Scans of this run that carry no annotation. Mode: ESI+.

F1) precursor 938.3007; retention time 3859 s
207.0141/41;237.0269/999;238.0989/264;239.0862/265;266.9211/35;281.0898/50;311.1630/117;312.1890/50;313.1903/35;341.0516/37;355.0610/56;371.0341/49;373.1672/52;385.1800/39;387.2128/46;429.1869/36;609.3293/91;683.3049/48;757.2227/56;906.6940/43;919.9054/40;920.8180/54

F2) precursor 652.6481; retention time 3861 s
100.1116/371;111.0574/230;159.1919/208;168.9238/223;234.8949/239;237.7625/205;237.7759/214;265.2689/581;297.2784/999;311.2969/743;361.6944/248;413.4169/248;567.4290/272;592.8259/300

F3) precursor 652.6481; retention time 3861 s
297.3650/36;311.3345/35;589.6666/45;607.6966/35;634.6429/999;635.5359/96

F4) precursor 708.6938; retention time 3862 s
184.0721/136;383.1398/39;439.2012/234;495.2634/999;551.3253/377;607.3875/52

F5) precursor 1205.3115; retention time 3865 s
266.9867/254;281.0505/531;325.0040/290;327.0499/165;328.0586/208;341.0657/586;342.0716/661;355.0375/999;357.0883/328;371.2104/849;372.0729/152;373.0855/232;429.1024/971;430.0842/223;431.1213/555;445.1423/756;446.1888/377;447.0885/388;521.2826/331;1074.1019/167;1120.0829/202;1149.2509/192

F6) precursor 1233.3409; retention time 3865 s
267.1704/355;341.1445/521;344.1807/376;355.1871/477;356.3857/567;372.2198/628;431.1924/504;519.1569/229;662.7126/300;808.4711/312;828.1516/219;930.7957/237;939.6962/205;1084.9165/224;1105.5092/440;1160.4238/215;1173.1598/485;1175.2644/558;1176.4094/374;1186.3564/731;1217.3046/999;1218.2515/253

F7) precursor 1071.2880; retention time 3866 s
223.0624/112;237.0781/999;238.0786/225;239.0749/137

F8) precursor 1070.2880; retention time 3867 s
237.0245/999;237.7509/34;267.0059/50;281.0436/103;311.0402/202;341.0929/79;355.1028/220;371.0856/145;385.0879/96;429.0602/125;445.1495/108;459.2189/106;503.1709/94;519.2874/42;533.2847/84;607.2828/80;681.2835/80;755.2343/46;1038.3948/40

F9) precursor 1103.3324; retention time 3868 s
149.0442/35;163.0595/65;223.0630/77;237.0778/999;238.0783/388;239.0742/222;240.0758/35;311.0961/59;312.0988/37

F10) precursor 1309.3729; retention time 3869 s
283.1236/49;341.0798/32;355.1678/126;356.0326/137;373.0378/34;429.1237/133;430.2855/34;503.1714/60;504.1352/36;521.3856/50;687.5664/69;1068.9132/79;1238.9402/100;1245.1630/40;1247.2208/56;1261.3518/999;1275.4744/324;1292.8348/95

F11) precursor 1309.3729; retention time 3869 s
281.1101/142;340.9764/112;355.1036/111;400.9117/42;429.3365/100;430.1473/76;445.0339/36;503.4106/42;504.2018/44;549.1242/39;652.2048/31;1038.2323/64;1050.9227/60;1080.5037/51;1161.7090/65;1180.7698/34;1258.0887/61;1259.7052/384;1260.4100/999;1265.1606/52;1274.4187/341;1291.2648/77

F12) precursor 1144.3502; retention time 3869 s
248.9515/66;251.0312/52;265.0532/82;266.9671/221;281.0359/332;285.0341/68;324.9362/228;326.9540/103;341.0771/630;355.0284/999;371.1696/949;429.0694/968;445.1476/871;503.1290/261;519.1969/417;577.1700/122;799.4900/77;824.8248/55;841.7655/69;1067.2473/169;1095.2673/78;1126.3202/113

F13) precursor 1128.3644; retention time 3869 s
281.1001/50;341.0370/95;371.0329/56;413.1897/41;415.9664/73;429.0134/60;429.9171/187;503.2200/49;597.9926/80;830.2148/68;874.8708/45;921.0156/51;950.4946/64;970.9579/45;985.0245/77;996.0333/55;1051.5492/196;1052.4109/999;1080.6162/47;1083.7180/68;1111.2435/72;1112.2430/127

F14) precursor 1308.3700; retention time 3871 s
281.0631/60;341.0313/118;355.0869/140;429.1493/215;503.0560/110;1169.0808/38;1248.1801/42;1257.3895/36;1258.5740/236;1259.3557/999;1260.3473/42;1273.4435/286

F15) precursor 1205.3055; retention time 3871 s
266.8391/260;281.1044/461;282.0592/114;327.9171/78;341.0955/653;342.0327/703;355.0201/999;356.0811/477;371.0259/826;372.0927/407;416.0318/73;429.1227/539;430.0946/380;445.0894/422;446.1729/296;503.1405/193;504.1357/117;519.1977/104;520.1581/269;578.1422/107;815.3416/63;836.8628/89

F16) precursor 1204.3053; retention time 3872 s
249.0932/55;250.9677/130;266.9887/332;281.0316/379;325.0450/213;327.0775/113;341.1249/727;355.1043/998;359.1160/43;371.0810/924;371.7055/71;415.1890/77;429.1684/874;445.1254/999;503.1295/215;519.3200/130;835.7838/34;948.9479/30;976.9559/49

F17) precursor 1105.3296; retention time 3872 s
1054.8114/34;1055.6089/141;1056.3202/999

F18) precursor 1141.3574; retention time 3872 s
281.0864/731;289.2078/490;328.0493/404;519.4335/566;644.8026/934;660.6968/531;670.6005/597;671.6442/375;675.7993/575;700.1142/620;716.8647/618;757.3506/939;794.3835/451;842.8458/563;844.7241/544;980.0576/474;983.0355/423;1067.8412/473;1079.9484/340;1081.9897/359;1123.9071/990;1125.2404/999

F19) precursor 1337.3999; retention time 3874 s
281.1651/90;324.9780/85;341.1325/258;342.1358/139;355.1227/999;356.1052/171;357.1660/134;371.2039/91;429.1779/786;430.1213/427;431.0960/213;447.0839/212;503.1830/215;504.2311/364;519.1910/76;521.2458/84;725.2745/120;859.7695/89;1260.5443/120;1261.5231/532;1275.5521/430;1303.0558/76

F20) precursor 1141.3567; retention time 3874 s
281.0524/508;477.1757/292;493.3452/359;626.2704/275;686.6013/337;700.3691/363;714.9332/319;782.7745/534;825.7881/456;835.8309/304;952.9948/493;962.5526/328;987.7589/529;1003.0438/359;1005.6041/383;1057.0520/661;1068.0037/341;1081.4619/470;1097.9607/423;1105.9974/464;1123.2209/999;1124.1144/460

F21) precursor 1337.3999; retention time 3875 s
281.0739/191;282.0059/210;326.0693/103;326.9572/131;341.0117/171;355.1073/999;355.9875/244;371.1478/82;429.1252/906;430.0862/342;503.1840/395;504.2317/386;605.4275/80;798.1217/68;1038.2136/80;1144.7615/143;1241.6576/125;1244.4270/171;1259.1824/181;1260.4298/579;1274.2155/440;1319.4054/215

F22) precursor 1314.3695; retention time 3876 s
98.0317/220;135.8701/264;146.0370/493;150.1863/273;175.2244/296;261.1518/255;284.7213/275;287.7106/301;297.0413/258;351.0478/302;353.0646/312;443.7493/300;447.5377/320;491.4377/330;618.0824/295;771.2416/299;852.4578/299;1041.8391/294;1152.3593/298;1156.5243/365;1297.7079/999

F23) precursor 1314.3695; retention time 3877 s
1264.6227/252;1265.4333/999;1278.9263/174

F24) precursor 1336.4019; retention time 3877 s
281.1174/247;324.9372/131;341.0457/172;355.0806/873;371.1789/73;415.1406/126;429.1171/999;430.0400/62;445.1721/140;459.3589/63;475.1581/43;503.2213/387;981.4636/62;1054.4590/71;1190.2108/52;1242.2504/50;1257.4061/47;1258.1602/46;1259.3979/349;1273.4028/536;1318.1832/59;1318.9073/52

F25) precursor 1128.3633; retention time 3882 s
237.1090/101;267.0075/71;281.1478/52;341.1056/249;355.1642/54;429.2004/168;503.0694/77;545.5222/107;624.0988/56;815.8812/55;828.8706/74;871.5632/68;903.3350/114;937.8777/84;1049.6266/65;1051.4043/999;1067.8973/125;1069.0663/89;1070.7244/64;1079.3855/132;1110.1118/115;1111.4082/118

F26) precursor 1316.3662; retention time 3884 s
1266.8715/999;1267.5527/672

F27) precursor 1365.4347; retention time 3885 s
1007.8147/999;1081.9860/243;1123.0684/976;1307.1807/262;1307.8894/493;1335.5779/418;1350.5298/471

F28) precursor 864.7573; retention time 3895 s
95.0852/47;146.9811/917;161.8594/33;184.0723/999;207.9969/77;647.8068/34;659.5928/316;659.7095/31;680.6316/100;681.5554/458;681.6478/564;805.5229/57;805.6381/236

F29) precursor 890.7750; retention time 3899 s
549.5509/157;563.6077/160;565.5359/113;575.5525/303;576.5279/154;577.5575/282;589.5563/799;590.5440/273;591.5519/739;592.5643/189;593.5132/204;603.6654/127;617.5654/386;618.6282/208;619.5842/374;707.6327/187;827.8867/102;831.6385/999;845.7838/327;855.7823/153;872.7046/225;873.7867/449

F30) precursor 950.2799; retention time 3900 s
222.9334/64;250.9267/86;266.9344/231;280.9904/426;297.1206/78;299.0160/66;324.9554/86;341.0653/583;355.0916/673;371.0526/840;415.0511/49;429.0994/652;445.1027/999;447.1223/65;503.1299/121;519.1918/175;521.1744/95;838.7740/52;865.7235/50;890.4841/51;931.7458/102;932.8866/97

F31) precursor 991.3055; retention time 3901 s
391.3197/41;532.6257/41;550.6212/72;602.6598/148;603.4567/58;630.6737/999;631.6060/221;650.6184/54;709.6936/44;757.8770/51;809.8998/64;837.7883/53;906.6130/60;927.8892/55;930.8698/74;946.9283/64;955.1674/61;956.0012/66;960.0393/41;962.3671/39;972.8759/563;974.0006/504

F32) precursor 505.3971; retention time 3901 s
221.1246/126;223.0794/109;280.9964/535;282.0102/239;282.9864/999;341.1518/107;342.0367/72;343.0720/102;401.0646/75;402.0963/71;417.0084/449;442.3070/77;445.4082/233;447.2240/114;449.3308/74;459.2428/73;460.3591/290;461.3902/97;469.5333/84;487.4660/988;488.3816/188;489.0873/247

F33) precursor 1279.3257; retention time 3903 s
281.1277/587;341.1189/135;342.0830/94;343.1738/257;355.1700/999;356.0983/162;357.0002/161;371.2782/478;372.1265/301;429.0660/352;430.0160/223;431.1672/114;445.0523/448;446.0575/210;503.3966/133;520.0796/142;700.7465/93;889.8319/113;1005.9752/106;1050.4006/119;1174.5012/153;1262.6194/285

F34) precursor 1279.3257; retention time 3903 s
267.0175/63;281.1237/187;282.0519/151;294.8630/63;325.1682/136;326.0485/64;341.0139/291;342.0713/142;355.1626/999;356.1109/268;371.1826/536;372.1375/140;429.1537/428;430.1560/262;445.2370/482;446.2289/649;503.2001/195;504.2176/153;519.2286/180;576.5293/68;1244.0024/98;1261.3259/509

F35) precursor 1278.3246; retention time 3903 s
266.9879/187;281.1049/284;325.0729/280;326.9504/216;341.0874/683;355.1370/999;356.7322/53;359.0808/93;371.1248/625;428.5124/72;429.1617/841;445.1405/727;446.0129/160;503.2171/227;519.2258/169;521.2249/42;690.5774/88;837.8647/49;1133.8912/50;1235.0885/56;1243.2152/158;1260.3164/122

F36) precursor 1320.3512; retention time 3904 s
340.9576/557;343.3733/658;527.3054/327;748.7590/325;783.7312/305;814.5221/176;839.2732/382;860.3102/350;867.3718/409;1018.7612/266;1083.1177/641;1124.2156/487;1158.7356/645;1236.4991/272;1263.9982/999;1270.1765/446;1303.1655/306

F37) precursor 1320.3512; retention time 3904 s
465.3955/303;590.3290/605;649.5811/355;737.5598/366;865.8970/732;889.3578/465;1017.8531/876;1076.1251/398;1100.9819/998;1121.1436/265;1159.0222/449;1172.1719/999;1220.5972/463;1235.8665/667;1257.6172/347;1259.9631/646;1275.8820/350;1288.5564/364;1293.2566/711;1302.2780/561;1303.3152/437;1304.7322/386

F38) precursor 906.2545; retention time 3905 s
147.0650/36;149.0442/488;167.0545/110;207.0310/36;221.0833/638;225.0419/427;239.0938/305;266.9979/53;281.0499/375;285.0084/340;295.1021/48;299.0605/479;341.0164/547;344.9750/88;355.0684/999;359.0271/842;400.9830/141;415.0349/164;418.9937/81;429.0870/314;475.0018/50

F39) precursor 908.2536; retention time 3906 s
149.0441/817;167.0545/175;221.0831/903;222.0837/208;225.0417/629;239.0938/459;281.0499/435;285.0082/390;299.0604/633;300.0604/227;301.0571/194;341.0160/567;342.0162/227;343.0140/287;355.0681/999;356.0688/512;357.0657/591;359.0269/915;360.0273/415;361.0243/494;429.0869/236;431.0850/232

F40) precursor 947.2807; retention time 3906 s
410.2020/406;558.4390/524;599.6326/599;617.6112/571;665.6199/960;690.6434/391;691.6134/669;743.6106/496;752.6189/655;757.6725/572;787.5404/431;801.6980/379;818.7091/453;829.7952/548;838.0767/771;838.9553/375;870.1273/839;883.9126/999;887.5455/728;901.7980/417;913.1161/401;929.0593/671

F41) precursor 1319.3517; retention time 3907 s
448.9722/415;464.9991/194;777.2831/186;778.5553/171;807.1711/175;851.5188/405;922.3995/155;1006.7563/533;1035.0701/238;1069.0321/236;1074.9407/379;1159.1320/433;1167.0685/429;1231.3243/157;1258.8131/126;1275.5162/368;1283.3085/395;1301.4089/999

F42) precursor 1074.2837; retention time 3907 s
223.0633/64;225.0572/30;237.0780/999;238.0783/397;239.0747/384;240.0775/46;311.0968/46

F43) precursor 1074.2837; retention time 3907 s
237.1263/999;238.0454/563;239.0171/700;240.0749/86;281.0219/127;311.1952/136;312.1248/175;313.1108/147;343.0134/79;356.0722/105;357.0980/172;371.1087/102;373.1336/84;385.1964/135;431.1876/94;445.2293/91;459.3244/93;461.2083/77;610.2823/86;683.3966/93;685.2269/91;1042.3384/107

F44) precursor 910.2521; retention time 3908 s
149.0441/999;151.0409/302;221.0830/871;222.0835/311;223.0793/394;225.0417/633;239.0934/430;281.0499/325;285.0080/328;299.0599/536;300.0612/311;301.0573/448;341.0153/415;342.0164/368;343.0138/550;355.0674/717;356.0689/547;357.0659/968;358.0656/336;359.0280/687;360.0268/499;361.0238/980

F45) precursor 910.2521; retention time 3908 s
266.9799/83;269.0151/59;281.0472/96;282.1201/66;283.0597/102;340.9994/182;342.0111/135;342.9960/280;344.0546/87;344.9873/75;355.0487/316;356.0594/339;357.0555/490;358.0543/208;359.1447/127;429.1001/447;430.1099/485;431.0970/999;432.0688/542;433.1072/440;505.2349/65;893.4125/59

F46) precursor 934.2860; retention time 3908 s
281.0174/591;341.0491/285;355.1595/641;429.0653/999;578.9435/288;603.6481/394;631.6858/319;633.6395/295;637.1143/305;651.5076/406;750.6672/303;759.0100/387;777.3875/278;796.7708/349;816.5962/330;857.4352/493;865.0433/344;870.8190/505;871.5609/802;887.9788/404;889.1276/636;916.7074/553

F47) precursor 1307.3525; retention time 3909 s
280.8914/234;299.0573/272;325.0930/250;341.0936/999;355.0033/235;356.1631/312;371.0116/725;429.1652/308;446.1078/517;795.7136/853;813.4958/279;852.6404/251;962.0981/362;994.1453/231;1161.1418/305;1215.3845/240;1216.9696/213;1223.1650/586;1226.2938/369;1289.1726/378;1289.9402/681;1291.6411/323

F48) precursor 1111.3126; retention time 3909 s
281.0254/590;415.2227/242;519.2571/313;563.5948/310;626.9706/273;649.8064/557;713.8813/280;773.1654/496;796.4912/271;798.3040/318;811.1443/343;863.4132/337;918.9132/345;1026.2130/263;1052.6589/999;1053.6036/247;1054.9153/555;1068.8418/622;1070.3101/497;1077.1389/362;1094.2646/547;1095.2825/469

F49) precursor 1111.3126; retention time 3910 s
355.2031/286;407.2390/170;429.1231/166;619.5778/191;633.1415/162;652.7797/166;763.5638/268;765.6047/201;798.2385/248;862.3182/282;905.6133/188;1011.0214/268;1023.4313/215;1031.9855/254;1038.1630/192;1038.9325/202;1050.9846/346;1052.7385/253;1059.9971/451;1060.7515/168;1079.1530/307;1094.1174/999

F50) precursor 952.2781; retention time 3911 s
239.1828/112;355.1786/358;356.0903/112;429.1820/270;431.1807/130;445.2759/168;533.0699/99;586.6174/104;613.3798/98;622.5902/113;659.2377/115;769.7250/145;790.7257/138;808.6921/112;840.7325/102;841.6816/102;863.7487/116;891.8204/97;893.8149/999;903.3188/347;918.8003/106;934.8627/372

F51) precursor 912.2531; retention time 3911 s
149.0442/935;151.0408/445;221.0834/681;222.0835/365;223.0799/625;225.0418/522;227.0383/493;241.0907/311;283.0473/404;287.0052/392;301.0576/588;343.0139/619;344.0144/326;355.0681/389;356.0689/494;357.0662/999;358.0665/732;359.0623/587;360.0298/374;361.0247/980;362.0240/585;363.0223/544

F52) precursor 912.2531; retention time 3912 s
269.0094/76;283.0613/120;341.0599/99;342.0254/134;343.0439/268;344.0350/182;345.0048/156;355.0961/169;356.0677/219;357.0662/554;358.0683/342;359.0823/307;360.0936/99;429.1288/208;430.1198/320;431.1310/999;432.1235/793;433.1284/854;434.0896/309;435.0984/175;893.9314/77;895.2141/136

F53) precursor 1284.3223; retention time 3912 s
359.2056/5;371.2365/6;372.1007/8;373.1025/6;374.1431/6;415.0388/9;417.0798/6;430.1033/6;432.1561/14;433.1830/11;505.1899/7;506.0909/5;507.2303/11;1080.6204/8;1084.3066/8;1266.3663/5;1284.3380/999

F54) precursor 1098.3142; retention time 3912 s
341.1171/154;405.2891/164;429.1719/309;445.0697/194;503.2913/132;778.8749/249;788.5718/193;813.7412/152;825.7360/277;875.4066/182;889.2939/172;952.8760/250;963.9294/193;977.7390/399;1011.1132/163;1013.6960/201;1021.4336/333;1038.0562/676;1039.9664/193;1066.4857/163;1080.0856/999;1081.2755/483

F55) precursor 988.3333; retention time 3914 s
297.2036/670;497.5035/436;541.1976/307;547.6860/999;578.6370/330;604.8607/472;632.6179/339;634.7051/544;683.5289/297;758.7430/474;783.7283/433;801.1565/538;806.4380/370;838.1224/404;841.8746/400;871.1610/369;882.7261/294;928.8041/698;931.7174/515;954.0574/365;957.6759/477;971.5259/724

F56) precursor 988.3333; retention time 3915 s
402.3062/254;618.1254/193;628.5403/175;660.6849/266;690.6188/196;712.9004/231;784.6703/175;786.9702/205;810.9346/331;857.0543/324;865.4790/196;870.4949/208;875.7242/462;882.5049/173;900.1675/257;913.8359/169;923.5387/160;928.0198/220;929.2343/452;943.1525/240;969.9275/648;970.7054/999

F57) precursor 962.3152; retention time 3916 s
410.3435/68;634.6324/74;639.5829/48;662.6518/64;680.6148/69;743.8710/55;829.5396/66;855.9589/48;859.5421/54;860.7852/50;899.0878/58;902.0154/138;903.0156/173;903.8059/105;904.9724/55;916.3630/47;918.9761/77;927.0063/446;927.9846/189;943.9362/283;944.8563/999;945.8636/311

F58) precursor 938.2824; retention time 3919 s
306.0487/930;307.1975/145;314.2090/116;375.2953/159;433.1556/200;639.6622/141;653.5862/189;663.3967/175;667.3785/179;681.2345/132;696.1552/171;819.8871/123;836.9291/148;851.8933/163;868.7976/133;876.0963/223;877.0767/152;878.6644/393;880.7653/192;893.1113/155;919.7899/999;920.7953/341

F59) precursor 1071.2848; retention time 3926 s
223.0626/45;237.0780/999;238.0789/221;239.0748/161;311.0964/67;355.0691/34

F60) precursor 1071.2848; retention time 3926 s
237.0486/999;238.0215/517;239.0103/292;266.9078/85;282.0369/77;311.1146/207;312.1532/85;313.1189/71;341.0322/122;355.0413/153;356.0391/109;371.1176/115;372.1919/73;385.0563/89;386.2033/83;445.1780/97;459.2270/93;503.1032/75;609.3485/107;682.5463/92;683.3472/120;1040.4944/74

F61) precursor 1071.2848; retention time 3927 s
236.9969/999;238.0017/309;281.0449/56;282.0083/42;311.0435/197;312.0963/76;340.9635/74;355.1048/232;356.0638/72;371.0544/111;372.0892/54;385.1655/54;429.0806/80;430.1102/50;445.1465/66;446.1257/50;459.2350/53;504.0582/58;608.2375/43;681.2584/47;682.2378/81;1039.3633/56

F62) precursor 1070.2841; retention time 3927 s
237.0413/999;267.0061/47;281.0171/80;311.0872/210;340.9803/82;355.0387/212;371.0613/116;385.0904/68;429.0724/74;445.1651/87;459.1398/68;503.0689/84;519.1169/33;533.0868/59;607.2266/105;681.2968/93;1038.2987/40

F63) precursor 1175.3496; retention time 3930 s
163.0600/51;223.0622/72;225.0414/32;237.0779/999;238.0784/213;239.0747/117;311.0959/59

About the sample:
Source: Mus musculus
Acquired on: LTQ Orbitrap Velos Pro
Study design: Lipidomics of mouse lung after infection with wild-type or mutant H7N9 influenza virus, compared with mock inoculation. Lungs were collected at 1, 2, 4 and 7 days after infection with about 5 biological replicates per group.
Preparation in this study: Lung homogenized in ammonium bicarbonate; MPLEx chloroform/methanol extraction, lipid (organic) phase analysed by LC-MS/MS on LTQ Orbitrap Velos Pro, positive mode.
Sample: method: lipidomics LC-MS/MS positive mode, LTQ Orbitrap Velos Pro; time: 2 days; material: lung
Dataset: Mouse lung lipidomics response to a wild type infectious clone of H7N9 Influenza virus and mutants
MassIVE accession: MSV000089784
